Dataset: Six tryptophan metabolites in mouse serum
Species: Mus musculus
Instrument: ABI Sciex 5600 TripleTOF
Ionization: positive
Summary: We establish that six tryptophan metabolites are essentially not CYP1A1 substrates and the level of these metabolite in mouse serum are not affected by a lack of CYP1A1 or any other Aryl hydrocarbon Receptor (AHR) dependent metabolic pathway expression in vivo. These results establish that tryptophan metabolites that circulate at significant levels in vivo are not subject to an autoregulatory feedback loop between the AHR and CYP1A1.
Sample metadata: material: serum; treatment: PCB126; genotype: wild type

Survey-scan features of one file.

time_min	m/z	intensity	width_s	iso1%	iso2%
8.59	820.8660	8.9e2	17	-	-
8.59	280.1832	8.4e2	17	-	-
8.59	227.1279	7.9e2	17	-	-
8.59	403.2309	7.8e2	14	-	-
8.59	279.1807	7.5e2	12	-	-
8.59	637.4549	6.9e2	21	-	-
8.59	801.5555	6.6e2	12	-	-
8.59	349.1969	6.5e2	19	-	-
8.59	440.3220	6.5e2	10	-	-
8.59	655.4619	6.5e2	33	-	-
8.59	336.0421	6.4e2	12	-	-
8.59	410.2807	6.3e2	116	-	-
8.59	677.4095	6.1e2	14	-	-
8.59	523.3514	5.8e2	14	-	-
8.59	611.3657	5.8e2	26	-	-
8.59	115.0746	5.4e2	19	-	-
8.59	619.4030	5.3e2	24	-	-
8.59	327.1433	5.3e2	12	-	-
8.59	613.4112	4.8e2	33	-	-
8.59	702.4977	4.6e2	10	-	-
8.59	393.2974	4.6e2	36	-	-
8.59	418.2510	4.4e2	36	-	-
8.59	496.3182	4.3e2	48	-	-
8.59	451.2882	4.1e2	45	-	-
8.59	277.1422	3.9e2	21	-	-
8.59	345.1878	3.8e2	100	-	-
8.59	361.2223	3.7e2	17	-	-
8.59	460.2590	2.5e2	38	-	-
8.59	701.4928	2.1e2	69	-	-
8.63	373.2199	1.9e3	478	-	-
8.63	644.4597	1.4e3	12	-	-
8.63	528.3753	1.2e3	14	-	-
8.63	445.2433	1.0e3	12	-	-
8.63	500.3802	9.9e2	29	-	-
8.63	442.3373	8.2e2	14	-	-
8.63	216.1286	7.8e2	14	-	-
8.63	639.4314	7.6e2	183	-	-
8.63	289.2012	7.6e2	12	-	-
8.63	461.2723	7.3e2	14	-	-
8.63	377.2508	7.0e2	14	-	-
8.63	366.2494	6.3e2	14	-	-
8.63	487.2899	5.6e2	14	-	-
8.63	772.5129	5.5e2	24	-	-
8.63	540.3776	5.5e2	38	-	-
8.63	615.4140	4.2e2	29	-	-
8.63	128.9696	3.9e2	24	-	-
8.63	493.2970	3.8e2	17	-	-
8.63	253.1423	3.8e2	26	-	-
8.63	365.2209	3.6e2	19	-	-
8.63	735.4509	3.6e2	43	-	-
8.63	556.4051	3.6e2	93	-	-
8.63	555.3753	3.3e2	17	-	-
8.63	56.0117	3.0e2	109	-	-
8.63	171.9916	3.0e2	14	-	-
8.63	671.4540	2.9e2	69	-	-
8.63	679.4574	2.5e2	21	-	-
8.63	283.1164	2.4e2	19	-	-
8.63	84.9940	2.1e2	26	-	-
8.63	61.0073	1.7e2	55	-	-
8.75	251.1255	4.4e2	24	-	-
8.75	237.1102	3.3e2	21	-	-
8.75	193.1214	3.0e2	26	-	-
8.75	518.3013	2.1e2	26	-	-
8.75	197.1160	2.1e2	40	-	-
8.75	151.1116	1.7e2	12	-	-
8.79	231.1591	5.3e2	17	-	-
8.79	344.1758	4.0e2	88	-	-
8.79	659.4784	3.5e2	26	-	-
8.79	485.3535	3.2e2	71	-	-
8.79	195.0995	3.0e2	17	-	-
8.79	293.1364	2.5e2	36	-	-
8.79	257.1014	2.1e2	43	-	-
8.79	269.1006	2.0e2	14	-	-
8.83	295.1521	1.8e3	10	-	-
8.83	459.2568	1.1e3	19	-	-
8.83	670.4456	9.0e2	176	-	-
8.83	612.4016	7.4e2	83	-	-
8.83	413.2655	6.4e2	116	23	-
8.83	68.9932	5.9e2	285	-	-
8.83	597.4214	5.7e2	76	-	-
8.83	687.4778	5.7e2	26	-	-
8.83	423.2937	4.6e2	36	-	-
8.83	498.3254	4.6e2	14	-	-
8.83	303.8842	3.9e2	21	-	-
8.83	369.1951	3.7e2	59	-	-
8.83	535.3438	3.5e2	10	-	-
8.83	829.5476	3.5e2	10	-	-
8.83	802.5613	3.4e2	31	-	-
8.83	650.4162	3.4e2	62	-	-
8.83	369.2697	2.9e2	14	-	-
8.83	657.4372	2.8e2	29	-	-
8.83	137.9635	2.7e2	29	-	-
8.83	183.0627	2.5e2	62	-	-
8.83	435.2949	2.5e2	17	-	-
8.83	286.1354	2.3e2	52	-	-
8.83	443.2605	2.3e2	26	-	-
8.83	223.9876	1.8e2	12	-	-
8.87	513.3525	2.1e2	17	-	-
8.87	279.0949	2.0e2	19	-	-
8.91	333.1531	8.7e2	14	-	-
8.91	417.1654	6.2e2	21	-	-
8.91	251.1631	2.8e2	14	-	-
8.91	299.1117	1.7e2	14	-	-
8.95	538.2783	1.2e3	7	37	-
8.95	481.2892	1.0e3	19	-	-
8.95	517.3003	7.1e2	19	-	-
8.95	462.2670	5.6e2	12	-	-
8.95	560.2629	2.6e2	14	-	-
8.95	501.3028	2.0e2	14	-	-
8.99	643.1843	1.0e3	10	-	-
8.99	372.2101	3.3e2	26	-	-
8.99	785.5231	3.3e2	71	-	-
8.99	643.4523	3.2e2	24	-	-
8.99	534.3328	3.0e2	71	-	-
8.99	446.2792	2.4e2	19	-	-
8.99	123.9648	1.9e2	19	-	-
8.99	185.1156	1.7e2	31	-	-
8.99	330.1625	1.6e2	12	-	-
8.99	90.5068	1.5e2	14	-	-
9.03	771.5105	8.6e2	33	-	-
9.03	352.2375	6.3e2	17	-	-
9.03	297.1683	4.9e2	29	-	-
9.03	595.4055	3.5e2	29	-	-
9.03	195.9120	3.3e2	38	-	-
9.03	239.0897	3.0e2	26	-	-
9.03	194.1186	3.0e2	62	-	-
9.03	138.9755	2.9e2	38	-	-
9.03	222.1471	2.8e2	29	-	-
9.03	397.1873	2.7e2	38	-	-
9.03	379.2320	2.4e2	45	-	-
9.03	155.0693	2.4e2	17	-	-
9.03	388.2041	2.2e2	12	-	-
9.03	249.1465	2.0e2	31	-	-
9.03	504.3238	2.0e2	26	-	-
9.03	85.9408	1.9e2	29	-	-
9.03	365.2137	1.8e2	12	-	-
9.03	419.2593	1.6e2	29	-	-
9.07	581.3515	3.3e2	45	-	-
9.07	279.1581	2.3e2	43	-	-
9.11	283.1164	8.3e2	7	-	-
9.11	139.1111	3.7e2	24	-	-
9.11	369.1967	2.4e2	21	-	-
9.15	195.1001	2.7e2	12	-	-
9.15	365.2513	2.1e2	26	-	-
9.15	469.3217	1.7e2	19	-	-
9.19	985.5458	3.4e2	12	-	-
9.19	297.1309	3.3e2	43	-	-
9.19	55.0082	2.9e2	131	-	-
9.19	108.0803	2.1e2	38	-	-
9.19	463.2857	2.0e2	21	-	-
9.23	777.9843	1.4e3	7	-	-
9.23	875.1063	1.2e3	10	-	-
9.23	875.2327	9.5e2	10	-	-
9.23	777.8713	9.2e2	12	72	-
9.23	777.7607	7.3e2	10	109	-
9.23	700.2841	6.9e2	7	-	-
9.23	539.3764	6.1e2	97	-	-
9.23	777.6488	5.7e2	10	-	-
9.23	490.3067	5.4e2	43	-	-
9.23	281.1368	4.6e2	14	-	-
9.23	236.9388	4.5e2	21	-	-
9.23	614.4465	3.9e2	19	-	-
9.23	455.3068	3.8e2	50	-	-
9.23	190.9332	3.5e2	50	-	-
9.23	592.3758	3.5e2	64	-	-
9.23	730.4928	3.4e2	36	-	-
9.23	358.1943	3.2e2	40	-	-
9.23	625.3780	3.0e2	36	-	-
9.23	253.1810	2.5e2	36	-	-
9.23	275.8887	2.3e2	45	-	-
9.23	221.1150	2.3e2	40	-	-
9.27	976.1073	2.0e3	12	-	-
9.27	853.7195	1.5e3	12	27	-
9.27	854.4701	1.4e3	10	-	-
9.27	758.9732	1.2e3	12	-	-
9.27	759.6417	9.1e2	12	-	-
9.27	874.9774	8.9e2	12	-	-
9.27	976.3965	8.6e2	12	-	-
9.27	683.5773	7.9e2	10	-	-
9.27	683.2774	7.6e2	10	-	-
9.27	874.8572	6.8e2	12	108	-
9.27	853.5929	6.6e2	7	-	-
9.27	683.6766	5.9e2	10	-	-
9.27	874.7289	5.2e2	10	-	-
9.27	975.3933	3.4e2	12	-	-
9.27	999.8326	2.8e2	12	-	-
9.31	759.0842	2.3e3	10	97	-
9.31	976.2497	1.7e3	12	-	-
9.31	759.5318	1.6e3	10	-	-
9.31	975.5327	9.7e2	12	-	-
9.31	683.3769	8.9e2	10	-	-
9.31	366.2490	2.1e2	14	-	-
9.31	277.0994	2.1e2	17	-	-
9.35	186.9563	6.2e2	147	-	-
9.35	569.1490	4.5e2	24	-	-
9.39	496.2734	7.6e2	12	-	-
9.39	224.1264	5.9e2	7	-	-
9.39	697.4703	5.2e2	19	-	-
9.39	440.2850	4.3e2	29	-	-
9.39	241.8845	3.9e2	62	-	-
